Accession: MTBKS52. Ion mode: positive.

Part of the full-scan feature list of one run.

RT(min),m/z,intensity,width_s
0.90,455.109,1.6e3,2
0.90,457.109,2.4e2,3
0.91,138.052,3.7e2,3
0.92,116.067,4.0e2,2
0.92,161.093,1.3e2,4
0.92,265.015,7.6e1,6
0.93,490.176,3.7e2,4
0.93,363.067,1.7e2,2
0.93,489.187,1.4e2,4
0.93,868.252,7.4e1,2
0.93,441.096,7.4e1,3
0.94,543.127,1.1e3,3
0.94,348.066,8.7e2,3
0.94,325.109,6.7e2,2
0.94,276.117,6.5e2,3
0.94,335.061,4.5e2,2
0.94,343.122,4.0e2,2
0.94,127.038,3.0e2,3
0.94,277.105,2.8e2,3
0.94,145.049,2.0e2,2
0.94,523.186,1.8e2,2
0.94,123.055,1.4e2,3
0.94,361.131,1.4e2,2
0.94,325.036,1.2e2,2
0.94,707.202,1.1e2,4
0.94,163.059,1.1e2,2
0.94,783.210,1.0e2,2
0.94,527.152,7.7e1,3
0.94,261.037,7.4e1,4
0.94,677.178,6.7e1,2
0.94,1027.358,6.4e1,2
0.94,1227.370,6.0e1,3
0.95,476.162,1.4e2,5
0.95,1408.426,1.1e2,3
0.95,1750.543,9.7e1,3
0.95,279.046,8.5e1,5
0.95,1579.482,7.8e1,2
0.95,1032.297,7.6e1,2
0.95,264.022,6.1e1,5
0.96,381.063,3.6e3,8
0.96,382.074,1.2e3,6
0.96,383.075,9.4e2,6
0.96,723.192,6.4e2,4
0.96,365.103,4.7e2,6
0.96,1065.308,2.5e2,3
0.96,503.207,1.5e2,3
0.96,738.150,1.5e2,4
0.96,576.098,6.9e1,3
0.96,396.032,6.7e1,2
0.96,263.014,5.0e2,11
0.96,776.108,6.5e1,6
0.96,558.082,6.1e1,5
0.97,460.200,1.7e2,3
0.97,797.128,9.3e1,5
0.97,455.009,6.3e1,5
0.98,118.085,1.4e2,3
0.98,859.122,1.3e2,5
1.00,517.002,1.6e2,6
1.12,242.990,9.5e1,9
1.21,276.118,9.0e1,4
1.27,277.103,8.7e1,5
1.30,118.085,1.2e2,3
1.32,348.065,9.1e2,3
1.32,484.115,2.8e2,2
1.32,277.032,1.4e2,5
1.32,261.054,7.6e1,5
1.32,146.091,7.2e1,2
1.33,161.091,8.2e1,4
1.34,185.008,1.1e2,7
1.42,150.057,1.3e2,6
1.43,133.031,9.4e1,5
1.50,169.013,8.7e1,7
1.51,242.991,1.0e2,7
1.51,227.017,7.2e1,6
1.55,139.003,9.6e1,8
1.56,393.981,1.1e2,6
1.56,129.018,9.5e1,9
1.56,437.973,9.0e1,7
1.56,438.978,6.7e1,7
1.57,215.016,6.2e1,7
1.78,123.042,4.3e2,6
1.78,165.052,4.2e2,6
1.79,166.060,6.7e1,4
1.80,643.165,2.4e2,3
1.81,322.081,2.9e2,3
1.81,330.059,1.1e2,3
1.81,130.050,9.3e1,6
1.81,514.124,6.8e1,3
1.83,332.133,2.5e2,3
1.84,229.152,6.8e1,10
1.84,113.034,8.3e1,4
1.88,182.078,5.0e2,3
1.88,165.053,3.6e2,4
1.88,136.075,2.0e2,4
1.88,484.115,1.1e2,4
1.88,355.077,6.0e1,3
1.89,613.156,3.6e2,3
1.89,307.076,3.5e2,4
1.89,346.052,1.4e2,3
1.89,308.080,1.1e2,4
